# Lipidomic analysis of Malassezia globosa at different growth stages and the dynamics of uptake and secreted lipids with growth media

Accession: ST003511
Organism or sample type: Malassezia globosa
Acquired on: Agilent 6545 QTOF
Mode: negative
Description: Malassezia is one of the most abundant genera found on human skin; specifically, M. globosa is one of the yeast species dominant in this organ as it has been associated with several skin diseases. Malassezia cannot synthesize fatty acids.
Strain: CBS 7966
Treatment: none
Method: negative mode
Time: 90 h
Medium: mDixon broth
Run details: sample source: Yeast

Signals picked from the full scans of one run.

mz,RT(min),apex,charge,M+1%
461.311,23.13,3.0e3,-,-
515.323,23.17,3.4e3,-,-
115.001,23.25,2.3e3,-,-
415.317,23.25,2.2e3,-,-
445.318,23.26,4.1e3,-,-
565.380,23.26,4.6e3,-,-
145.049,23.27,3.6e3,-,-
191.000,23.27,2.7e3,-,-
187.004,23.27,2.7e3,-,-
313.079,23.27,2.2e3,-,-
657.395,23.27,1.9e4,-,-
291.052,23.27,6.5e3,-,-
456.303,23.27,4.4e3,-,-
204.000,23.27,3.1e3,-,-
428.272,23.27,2.9e3,-,-
429.268,23.28,9.7e3,1,28
761.600,23.28,9.7e3,1,60
223.029,23.28,4.4e3,-,-
233.009,23.28,2.6e3,-,-
416.324,23.28,2.2e3,-,-
261.005,23.28,2.2e3,-,-
219.049,23.28,8.8e3,1,12
457.300,23.29,1.7e4,1,25
218.053,23.29,4.8e3,-,-
501.362,23.29,4.2e3,-,-
105.017,23.29,2.8e3,-,-
529.464,23.29,2.6e3,1,44
275.056,23.29,2.0e3,-,-
1017.909,23.30,4.7e3,1,65
290.055,23.30,4.7e3,-,-
297.048,23.30,3.3e3,-,-
1678.394,23.30,2.3e3,-,-
104.997,23.30,1.9e3,-,-
232.013,23.30,1.9e3,-,-
165.041,23.30,3.0e3,-,-
239.060,23.31,4.4e3,-,-
204.997,23.31,6.3e3,-,-
566.382,23.31,2.4e3,1,43
186.007,23.31,2.1e3,-,-
658.398,23.32,9.3e3,1,27
417.323,23.32,6.1e3,-,-
500.366,23.32,2.1e3,-,-
527.449,23.32,2.0e3,-,-
453.290,23.33,2.4e3,-,-
461.329,23.33,2.1e3,-,-
413.309,23.34,2.1e3,-,-
459.315,23.35,6.1e3,-,-
415.316,23.36,2.0e3,-,-
460.317,23.37,3.0e3,-,-
1750.412,23.43,3.5e3,1,122
514.325,23.60,2.3e3,-,-
143.901,23.62,2.1e3,-,-
515.323,23.67,4.0e3,-,-
489.314,23.68,3.9e3,1,25
516.324,23.71,2.1e3,-,-
657.395,23.78,1.7e4,-,-
144.052,23.79,2.1e3,-,-
275.057,23.79,2.2e3,-,-
457.323,23.79,2.0e3,-,-
1751.411,23.79,2.0e3,1,100
429.268,23.80,8.6e3,-,-
313.079,23.80,6.1e3,1,32
456.303,23.80,4.5e3,-,-
458.306,23.80,3.5e3,-,-
566.382,23.80,2.3e3,-,-
428.271,23.80,2.3e3,-,-
304.052,23.80,2.0e3,-,-
318.104,23.80,1.9e3,-,-
761.600,23.81,1.2e4,-,-
239.060,23.81,8.1e3,1,24
291.051,23.81,6.8e3,-,-
713.623,23.81,1.9e3,-,-
290.055,23.81,7.1e3,-,-
145.049,23.81,3.8e3,-,-
529.465,23.81,3.1e3,1,39
105.017,23.81,3.0e3,-,-
186.007,23.81,2.9e3,-,-
305.048,23.81,2.1e3,-,-
509.317,23.81,1.9e3,-,-
457.300,23.82,1.3e4,-,-
165.041,23.82,6.9e3,1,15
218.053,23.82,5.2e3,-,-
1175.779,23.82,2.1e3,1,86
219.049,23.82,9.1e3,1,9
762.603,23.82,7.9e3,1,43
233.009,23.82,2.4e3,-,-
115.002,23.82,2.2e3,-,-
430.272,23.82,2.0e3,-,-
191.000,23.83,3.7e3,-,-
223.029,23.83,8.6e3,-,-
204.001,23.83,3.7e3,-,-
313.218,23.84,1.9e3,-,-
565.380,23.84,5.2e3,-,-
297.048,23.85,5.0e3,-,-
371.067,23.86,3.1e3,-,-
415.319,23.86,2.1e3,-,-
1823.430,23.87,8.7e3,1,165
658.398,23.87,9.1e3,1,22
1937.429,23.87,2.2e3,1,168
487.364,23.87,2.0e3,-,-
